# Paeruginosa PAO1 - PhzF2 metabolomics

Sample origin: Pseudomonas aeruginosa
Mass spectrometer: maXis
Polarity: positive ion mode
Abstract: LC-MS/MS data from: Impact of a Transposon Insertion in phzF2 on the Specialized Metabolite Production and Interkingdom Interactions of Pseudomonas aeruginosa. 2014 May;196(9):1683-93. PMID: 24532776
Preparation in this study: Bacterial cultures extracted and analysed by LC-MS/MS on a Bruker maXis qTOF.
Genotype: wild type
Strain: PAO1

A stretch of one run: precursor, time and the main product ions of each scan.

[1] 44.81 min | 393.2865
LARGE, 25-100%: 109.1019, 122.9270, 149.0379, 150.0251, 184.0737, 189.0575, 238.1623, 281.1703, 327.2280, 391.1921, 391.3020.

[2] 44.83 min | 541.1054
LARGE, 25-100%: 129.9909, 135.0046, 158.9577, 168.0605, 226.9563, 285.0616, 299.0619, 301.0823, 303.0587, 418.0309, 475.3271.

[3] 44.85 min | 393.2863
LARGE, 25-100%: 149.0213, 184.0802, 236.2350, 349.1877, 391.1756.

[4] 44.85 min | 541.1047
LARGE, 25-100%: 129.9881, 135.0017, 200.9485, 203.0660, 226.9533, 244.9774, 266.9839, 343.0119, 344.9832, 355.0756, 360.0196, 362.0260, 508.7691, 539.4156.

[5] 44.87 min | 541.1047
LARGE, 25-100%: 135.0040, 136.0068, 149.0428, 158.9648, 167.0487, 177.0922, 242.9209, 270.9749, 283.0499, 298.2735, 300.0659, 301.0627, 301.1858, 360.0258, 402.3265, 405.2380, 418.0220, 420.0368.

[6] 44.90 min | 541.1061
LARGE, 25-100%: 135.0050, 164.9172, 169.0488, 251.2500, 283.0434, 285.0508, 299.0640, 301.0686, 301.2056, 339.2960, 459.3531.

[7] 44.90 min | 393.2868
LARGE, 25-100%: 145.0427, 149.0201, 265.2834, 281.1767, 325.2732, 327.2278, 391.2486, 391.2783.

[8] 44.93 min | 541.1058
LARGE, 25-100%: 129.9845, 135.0040, 158.9618, 167.0639, 200.9599, 226.9496, 233.1107, 300.0636, 341.0268, 362.0092, 401.2967, 402.3060, 503.3817, 525.4152, 539.2711, 539.3068.

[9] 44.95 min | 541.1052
LARGE, 25-100%: 129.9876, 135.0045, 149.0440, 158.9669, 203.0003, 221.1728, 223.0783, 226.9479, 249.1115, 265.9628, 283.0469, 285.0509, 300.0623, 301.0564, 330.2555, 358.1161, 402.3064, 403.3188, 419.0266, 471.3160, 525.2516, 538.3473, 538.4103, 538.6103, 539.3922, 539.4921, 539.5798.

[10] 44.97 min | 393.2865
LARGE, 25-100%: 149.0205, 158.9589, 184.0689, 391.1848, 391.2517.

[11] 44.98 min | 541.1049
MEDIUM, 5-25%: 129.9858, 151.0442, 169.0648, 272.9757, 281.0503, 299.0756, 346.9707. LARGE, 25-100%: 135.0021, 158.9603, 161.1020, 178.0066, 200.9548, 211.0830, 270.9786, 402.2999, 403.3077, 433.1960, 474.2526, 477.2278, 538.8975, 539.2736.

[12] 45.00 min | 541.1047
LARGE, 25-100%: 129.9906, 134.0867, 135.0033, 147.0687, 149.0511, 158.9663, 205.0882, 209.1172, 219.0991, 233.1142, 270.9826, 282.0413, 282.0680, 284.2998, 299.0726, 334.3119, 346.9715, 401.3053, 402.3037, 403.2945, 536.4213, 538.4357.

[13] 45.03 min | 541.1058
LARGE, 25-100%: 135.0021, 158.9678, 161.0161, 202.9807, 226.9512, 235.1283, 281.0636, 282.2749, 300.0543, 301.0618, 315.1581, 347.9694, 401.3141, 402.3043, 403.3108, 495.3180, 538.3940.

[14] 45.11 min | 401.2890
LARGE, 25-100%: 255.1484, 283.2613, 311.2921, 312.3059, 340.3578, 399.1901, 399.2666, 399.3030.

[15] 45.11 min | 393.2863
LARGE, 25-100%: 184.0784, 236.2364, 258.0724, 281.1671, 282.1711, 306.1548, 391.1916.

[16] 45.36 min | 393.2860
LARGE, 25-100%: 149.0197, 281.1764, 327.2342, 391.2862.

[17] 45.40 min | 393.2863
LARGE, 25-100%: 214.0450, 271.1218, 305.1565, 391.1895, 393.2895.

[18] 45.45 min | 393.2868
LARGE, 25-100%: 158.9635, 184.0733, 207.1031, 237.2426, 391.2051, 393.2916.

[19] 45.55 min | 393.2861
LARGE, 25-100%: 125.0012, 149.0224, 156.0810, 191.0365, 277.1166, 281.1763, 345.2589.

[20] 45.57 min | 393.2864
LARGE, 25-100%: 174.0938, 379.3123.

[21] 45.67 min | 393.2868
LARGE, 25-100%: 184.0680, 225.0638, 237.2430, 281.1761.

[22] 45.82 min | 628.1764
SMALL, 0-5%: 167.0576, 207.0361, 227.0371, 282.0537, 302.0648, 339.0397, 360.0283, 374.0806, 375.0793, 391.3098, 430.0894. MEDIUM, 5-25%: 149.0459, 224.0663, 225.0461, 266.9999, 281.0524, 283.0491, 285.0077, 286.0064, 287.0094, 297.0822, 300.0597, 341.0170, 342.0151, 358.0677, 359.0277, 372.0993, 373.0891, 429.0893, 511.3775. LARGE, 25-100%: 223.0635, 299.0619, 355.0703, 356.0720, 357.0682, 371.1009.

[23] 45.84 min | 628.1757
SMALL, 0-5%: 226.0444, 268.9802, 282.0528, 286.0108, 287.0061, 301.0636, 303.0242, 342.0184, 358.0687, 361.0261, 431.0855, 445.1304. MEDIUM, 5-25%: 149.0450, 158.9634, 207.0311, 224.0655, 225.0399, 225.0589, 266.9987, 281.0522, 285.0084, 297.0816, 299.0635, 300.0627, 341.0170, 357.0649, 359.0303, 360.0283, 372.0998, 373.0935, 429.0898, 430.0878. LARGE, 25-100%: 223.0625, 355.0707, 356.0739, 371.1024.

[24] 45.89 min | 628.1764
SMALL, 0-5%: 226.9536, 301.0583, 358.0699. MEDIUM, 5-25%: 149.0445, 158.9687, 224.0667, 225.0443, 225.0634, 227.0408, 267.0004, 268.0035, 281.0504, 283.0449, 285.0087, 286.0112, 297.0765, 298.0825, 300.0673, 340.0475, 341.0195, 342.0156, 359.0269, 360.0295, 361.0310, 372.1000, 373.0771, 429.0868, 430.0919, 431.0786, 445.1194. LARGE, 25-100%: 223.0634, 299.0613, 355.0707, 356.0701, 357.0662, 371.0989.

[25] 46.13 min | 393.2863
LARGE, 25-100%: 149.0225, 184.0759, 281.1817, 391.2904.

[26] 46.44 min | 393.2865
LARGE, 25-100%: 149.0278, 186.0816, 281.1647, 378.3805, 391.1990.

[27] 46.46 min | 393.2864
LARGE, 25-100%: 199.0988, 236.2362, 391.2018.

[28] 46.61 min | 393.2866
LARGE, 25-100%: 149.0308, 154.0658, 169.0982, 184.0741, 236.2398, 391.2010.

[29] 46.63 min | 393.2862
LARGE, 25-100%: 124.9971, 149.0242, 184.0748, 226.9569, 281.1706.

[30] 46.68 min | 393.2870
LARGE, 25-100%: 149.0303, 184.0802, 197.0840, 233.1390, 237.2343, 281.1723, 391.1920.

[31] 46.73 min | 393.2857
LARGE, 25-100%: 120.9906, 165.0915, 184.0718, 249.1091, 255.0536, 281.1780, 325.2349, 334.2106.

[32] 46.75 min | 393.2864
LARGE, 25-100%: 120.9862, 125.1018, 158.9650, 184.0716, 281.1708, 315.1623.

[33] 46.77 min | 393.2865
LARGE, 25-100%: 149.0251, 150.0323, 158.9691, 159.9710, 169.0494, 173.0804, 281.1674, 293.9664, 299.2916, 335.1964, 391.1905, 391.3268.

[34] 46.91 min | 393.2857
LARGE, 25-100%: 149.0284, 150.1251, 281.1692, 391.1966.

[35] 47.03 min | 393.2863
LARGE, 25-100%: 391.1936.

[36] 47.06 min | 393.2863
LARGE, 25-100%: 149.0264, 249.0774, 281.1668.

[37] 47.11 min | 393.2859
LARGE, 25-100%: 184.0714, 265.2645, 323.1221, 327.2420, 391.1946.

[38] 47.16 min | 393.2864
LARGE, 25-100%: 184.0743, 281.1632, 391.1843, 393.2857.

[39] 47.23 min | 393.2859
LARGE, 25-100%: 123.0813, 135.0021, 149.0244, 184.0729, 335.1551, 375.1679, 390.9950, 391.1990.

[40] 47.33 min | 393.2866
LARGE, 25-100%: 150.0277, 236.2336, 385.9797.
